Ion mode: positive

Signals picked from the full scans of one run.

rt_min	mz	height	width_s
15.45	223.995	4.2e1	25
15.45	648.662	3.9e1	4
15.45	535.515	2.0e1	4
15.45	401.287	1.5e1	5
15.45	383.281	1.5e1	6
15.45	112.088	1.3e1	5
15.45	102.514	1.0e1	4
15.45	667.610	1.0e1	8
15.46	662.658	3.7e1	5
15.46	581.597	3.0e1	5
15.46	676.679	2.7e1	5
15.46	484.495	2.2e1	8
15.46	635.633	2.1e1	4
15.47	590.571	4.8e1	19
15.47	568.582	3.7e1	6
15.47	508.487	2.6e1	4
15.47	658.621	2.6e1	4
15.47	541.556	1.7e1	4
15.47	158.971	1.7e1	5
15.47	497.504	1.5e1	7
15.47	530.479	1.1e1	5
15.47	591.563	2.9e1	2
15.47	553.556	2.7e1	8
15.47	603.565	2.7e1	3
15.47	666.692	2.5e1	4
15.47	656.616	2.4e1	3
15.47	623.641	2.0e1	5
15.47	670.638	1.8e1	5
15.47	480.463	1.8e1	9
15.47	285.918	1.5e1	4
15.47	527.550	1.3e1	5
15.47	105.961	1.3e1	6
15.47	470.472	1.3e1	4
15.47	728.695	1.2e1	6
15.48	552.561	5.2e1	7
15.48	646.630	3.8e1	14
15.48	642.612	2.2e1	5
15.48	611.637	1.7e1	7
15.48	707.487	1.0e1	6
15.49	548.518	4.3e1	6
15.49	512.526	3.5e1	14
15.49	596.624	3.5e1	3
15.49	558.521	2.1e1	7
15.49	542.563	1.6e1	6
15.50	494.471	3.2e1	12
15.50	535.506	2.5e1	3
15.50	589.554	2.5e1	11
15.50	640.572	1.7e1	4
15.50	286.914	1.5e1	4
15.50	545.482	1.4e1	4
15.50	170.102	9.1e0	10
15.51	566.567	4.4e1	3
15.51	644.618	3.2e1	7
15.51	103.962	2.2e1	5
15.51	686.662	1.9e1	7
15.51	649.653	1.8e1	5
15.51	698.677	1.7e1	6
15.51	478.450	9.2e0	5
15.52	538.545	5.3e1	23
15.52	550.545	4.7e1	6
15.52	610.628	3.3e1	11
15.52	563.542	2.6e1	8
15.52	603.575	2.4e1	5
15.52	628.582	2.2e1	4
15.52	730.734	1.1e1	7
15.52	424.383	1.1e1	4
15.53	574.535	3.0e1	4
15.53	138.982	2.9e1	9
15.53	577.567	2.9e1	7
15.53	137.971	1.6e1	5
15.53	578.566	5.0e1	6
15.53	648.649	4.2e1	19
15.53	636.652	4.2e1	12
15.53	510.510	3.9e1	3
15.53	560.519	3.3e1	7
15.53	676.672	2.5e1	7
15.53	100.962	2.4e1	3
15.53	635.645	2.3e1	4
15.53	556.590	2.1e1	6
15.53	117.967	1.3e1	5
15.53	507.483	1.0e1	6
15.54	186.986	4.8e1	13
15.54	482.477	2.2e1	3
15.54	645.609	2.0e1	4
15.54	673.648	1.8e1	5
15.54	528.433	1.5e1	4
15.54	102.129	1.4e1	8
15.54	928.261	1.4e1	5
15.54	657.634	1.4e1	6
15.55	101.967	1.3e1	6
15.55	504.456	1.2e1	5
15.56	182.971	5.1e1	3
15.56	562.539	5.1e1	21
15.56	620.626	4.7e1	9
15.56	618.604	4.5e1	15
15.56	650.670	3.2e1	8
15.56	508.493	3.1e1	8
15.56	659.620	1.8e1	3
15.56	583.604	1.7e1	4
15.56	454.443	1.6e1	6
15.56	615.576	1.6e1	8
15.56	541.205	1.2e1	4
15.57	624.649	3.3e1	4
15.57	635.634	2.7e1	5
15.57	546.511	2.7e1	7
15.57	547.506	2.3e1	9
15.57	470.477	1.8e1	8
15.57	156.992	1.4e1	4
15.58	663.659	2.0e1	3
15.58	656.632	2.0e1	5
15.58	631.607	1.8e1	7
15.58	147.950	1.4e1	4
15.58	623.633	2.9e1	3
15.58	494.479	1.8e1	5
15.58	514.541	1.8e1	3
15.58	584.627	1.6e1	3
15.58	335.285	1.1e1	4
15.58	653.614	9.1e0	4
15.59	658.642	2.9e1	14
15.59	651.658	2.6e1	3
15.59	506.484	2.3e1	4
15.59	570.483	1.9e1	7
15.59	712.679	1.7e1	7
15.60	520.501	3.3e1	13
15.60	666.697	2.1e1	4
15.60	167.988	1.1e1	5
15.60	443.331	1.1e1	4
15.61	660.648	3.8e1	9
15.61	560.529	3.5e1	6
15.61	567.575	3.4e1	6
15.61	668.624	2.3e1	8
15.61	583.612	2.2e1	7
15.61	518.469	1.9e1	10
15.61	383.284	1.1e1	6
15.61	508.295	1.0e1	5
15.62	620.612	5.3e1	8
15.62	580.593	4.9e1	7
15.62	562.546	4.6e1	7
15.62	634.637	3.9e1	4
15.62	534.511	3.6e1	6
15.62	565.561	3.6e1	9
15.62	579.571	3.5e1	17
15.62	563.537	2.9e1	4
15.62	688.670	2.7e1	6
15.62	482.467	2.7e1	6
15.62	586.541	2.5e1	19
15.62	672.653	2.5e1	7
15.62	677.674	2.4e1	9
15.62	575.541	1.9e1	5
15.62	542.570	1.8e1	4
15.62	217.109	1.0e1	5
15.62	124.966	9.1e0	6
15.63	512.524	3.3e1	11
15.63	553.561	2.7e1	6
15.63	643.610	1.9e1	6
15.63	754.719	9.1e0	6
15.64	622.637	4.7e1	11
15.64	582.597	3.9e1	14
15.64	632.622	3.5e1	4
15.64	675.649	2.5e1	4
15.64	456.460	1.2e1	2
15.64	861.477	1.1e1	5
15.64	510.511	3.8e1	8
15.64	508.491	3.3e1	3
15.64	637.658	2.6e1	4
15.64	595.592	2.6e1	11
15.64	702.700	2.4e1	7
15.65	610.639	4.2e1	9
15.65	664.677	3.3e1	18
15.65	650.677	3.2e1	5
15.65	617.581	3.0e1	8
15.65	633.629	3.0e1	5
15.65	598.537	2.1e1	6
15.65	401.293	1.8e1	7
15.65	732.725	1.1e1	6
15.66	602.569	3.7e1	9
15.66	605.590	3.6e1	19
15.66	551.533	3.3e1	8
15.66	607.611	2.4e1	4
15.66	625.677	1.9e1	4
15.66	724.674	1.1e1	3
15.66	137.968	1.1e1	5
15.67	568.587	4.3e1	5
15.67	589.559	2.9e1	10
15.67	523.513	2.2e1	7
15.67	928.260	1.6e1	4
15.67	445.314	1.5e1	5
15.67	521.482	1.3e1	4
15.67	102.512	8.8e0	3
15.68	574.541	3.7e1	12
15.68	484.407	3.2e1	5
15.68	165.999	2.5e1	4
15.68	563.546	2.3e1	4
15.68	286.912	1.8e1	10
15.68	511.502	1.8e1	3
15.68	583.591	1.6e1	3
15.68	102.083	1.1e1	6
15.68	154.972	1.0e1	4
15.69	524.526	5.1e1	37
15.69	182.968	4.7e1	26
15.69	632.612	4.3e1	11
15.69	533.492	1.9e1	3
15.69	718.710	1.9e1	2
15.69	714.704	1.8e1	7
15.69	685.663	1.1e1	5
15.69	472.488	1.1e1	4
15.69	540.553	5.2e1	19
15.69	604.586	4.7e1	15
15.69	618.593	4.6e1	7
15.69	609.635	3.1e1	4
15.69	525.528	2.8e1	3
15.69	600.560	2.4e1	3
15.70	560.523	3.9e1	13
15.70	646.623	3.7e1	5
15.70	676.664	3.3e1	5
15.70	647.644	2.5e1	4
15.70	156.992	1.0e1	6
15.71	716.716	2.4e1	4
15.71	643.595	1.9e1	5
15.71	703.694	1.5e1	4
15.71	102.131	1.4e1	8
15.71	117.963	1.3e1	8
15.71	473.355	1.2e1	5
15.71	113.517	9.1e0	3
15.72	650.653	3.7e1	4
15.72	569.587	2.7e1	5
15.72	631.600	2.6e1	5
15.72	401.303	2.2e1	4
15.72	544.475	1.7e1	3
15.72	681.593	1.1e1	6
15.73	534.504	4.5e1	13
15.73	526.539	3.9e1	27
15.73	561.529	2.2e1	6
15.74	644.619	4.2e1	13
15.74	628.594	2.7e1	5
15.74	541.567	2.2e1	7
15.74	509.493	2.1e1	4
15.74	663.470	1.8e1	5
15.74	842.533	1.1e1	5
15.74	524.530	4.3e1	4
15.74	618.605	4.0e1	4
15.74	607.597	3.2e1	4
15.74	508.491	3.2e1	6
15.74	619.609	3.0e1	4
15.74	672.637	2.9e1	8
15.74	496.497	2.6e1	3
15.75	635.645	3.1e1	12
15.75	520.493	2.7e1	6
15.75	927.263	2.5e1	7
15.75	642.610	2.5e1	8
15.75	544.484	2.0e1	5
15.75	470.478	1.4e1	10
15.75	571.489	1.4e1	4
15.76	569.595	2.0e1	3
15.76	659.635	2.0e1	6
15.76	487.377	1.2e1	4
15.77	633.621	2.9e1	6
15.77	546.508	2.8e1	7
15.77	563.527	2.6e1	5
15.77	525.518	2.4e1	11
15.77	611.638	2.3e1	4
15.77	639.650	2.2e1	4
15.77	671.624	1.8e1	6
15.77	716.223	1.2e1	3
15.78	606.606	5.3e1	7
15.78	610.624	4.4e1	8
15.78	553.549	3.4e1	6
15.78	605.583	3.4e1	7
15.78	600.553	3.3e1	9
15.78	579.575	3.2e1	6
15.78	468.443	2.5e1	7
15.78	583.604	2.4e1	3
15.78	625.652	2.3e1	6
15.78	675.668	2.2e1	9
15.78	663.652	2.0e1	3
15.78	532.480	1.9e1	4
15.78	751.515	1.7e1	9
15.79	937.591	4.6e1	8
15.79	638.664	4.3e1	9
15.79	595.606	3.8e1	10
15.79	245.889	3.1e1	10
15.79	542.564	2.7e1	4
15.79	482.469	2.5e1	5
15.79	932.648	2.4e1	6
15.79	523.504	2.3e1	5
15.79	938.611	2.1e1	8
15.79	391.286	1.8e1	4
15.79	443.346	1.5e1	3
15.80	595.597	3.8e1	8
15.80	537.530	3.3e1	6
15.80	598.643	1.7e1	4
15.80	653.682	1.5e1	4
15.80	504.454	1.4e1	3
15.80	728.706	1.1e1	6
15.80	591.570	4.7e1	24
15.80	607.609	4.0e1	4
15.80	654.592	2.0e1	8
15.80	528.447	2.0e1	5
15.80	507.281	1.9e1	5
15.80	509.485	1.8e1	3
15.80	684.657	1.8e1	7
15.80	507.466	1.5e1	6
15.80	726.700	1.5e1	5
15.81	660.654	4.1e1	7
15.81	631.598	3.0e1	6
15.81	413.282	2.5e1	7
15.81	445.326	1.9e1	10
15.81	105.959	1.5e1	16
15.81	393.223	9.1e0	2
15.82	593.590	3.8e1	11
15.82	520.491	2.8e1	4
15.82	354.196	2.6e1	5
15.82	165.995	1.8e1	4
15.82	663.464	1.7e1	4
15.82	341.272	1.5e1	4
15.82	499.514	1.2e1	9
15.83	582.600	4.5e1	6
15.83	614.571	4.4e1	3
15.83	596.607	4.2e1	5
15.83	676.677	4.2e1	22
15.83	579.563	3.7e1	11
15.83	397.218	3.6e1	4
15.83	551.538	3.4e1	11
15.83	652.686	3.0e1	8
15.83	484.493	2.4e1	8
15.83	355.279	1.4e1	3
15.83	495.477	1.2e1	3
15.84	596.612	4.7e1	16
15.84	662.667	4.1e1	19
15.84	609.611	3.5e1	4
15.84	586.540	3.0e1	10
15.84	587.529	2.0e1	6
15.84	396.226	1.7e1	4
15.84	746.753	1.5e1	3
15.84	669.608	1.4e1	3
15.85	664.677	3.9e1	4
15.85	496.487	3.2e1	9
15.85	575.530	2.7e1	4
15.85	661.657	2.1e1	6
15.85	441.333	2.1e1	4
15.85	482.474	1.9e1	5
15.85	429.323	1.7e1	4
15.85	928.254	1.2e1	7
15.85	711.656	1.1e1	5
15.85	678.700	3.3e1	5
15.85	637.662	3.0e1	7
15.85	629.588	2.6e1	4
15.85	494.476	2.3e1	9
15.85	284.915	2.3e1	5
15.85	617.572	2.1e1	3
15.85	689.683	1.8e1	7
15.86	548.519	5.2e1	24
15.86	574.543	4.4e1	12
15.86	670.638	3.6e1	13
15.86	553.558	3.5e1	6
15.86	706.725	2.6e1	8
15.86	539.550	2.5e1	6
15.86	625.670	2.4e1	5
15.86	541.557	2.4e1	17
15.86	547.508	1.7e1	6
15.86	734.751	1.3e1	8
15.87	357.266	2.6e1	10
15.87	668.626	2.4e1	3
15.87	556.582	2.4e1	6
15.87	500.525	1.0e1	4
15.88	624.640	4.9e1	14
15.88	522.506	4.5e1	21
15.88	605.583	4.3e1	3
15.88	510.503	3.6e1	5
15.88	313.249	3.0e1	3
15.88	694.712	2.3e1	4
15.88	102.129	1.4e1	5
15.88	149.027	1.1e1	10
15.89	632.616	5.2e1	8
15.89	644.609	3.8e1	5
15.89	498.511	3.5e1	11
15.89	526.528	3.4e1	7
15.89	146.983	3.0e1	6
15.89	558.504	2.3e1	6
15.89	710.675	2.2e1	4
15.89	658.523	1.5e1	4
15.89	669.614	1.4e1	3
15.89	486.506	1.4e1	12
15.90	560.519	3.1e1	4
15.90	507.274	1.9e1	6
15.90	217.113	1.9e1	7
15.90	286.921	1.1e1	4
15.90	124.090	1.0e1	4
15.91	603.566	3.2e1	3
15.91	555.574	3.1e1	6
15.91	614.562	3.9e1	9
15.91	637.650	3.1e1	6
15.91	508.500	2.5e1	4
15.91	715.199	2.1e1	11
15.91	170.102	1.7e1	7
15.91	696.632	1.4e1	9
15.92	664.667	3.7e1	4
15.92	146.986	3.6e1	6
15.92	617.599	2.7e1	5
15.92	494.467	1.9e1	3
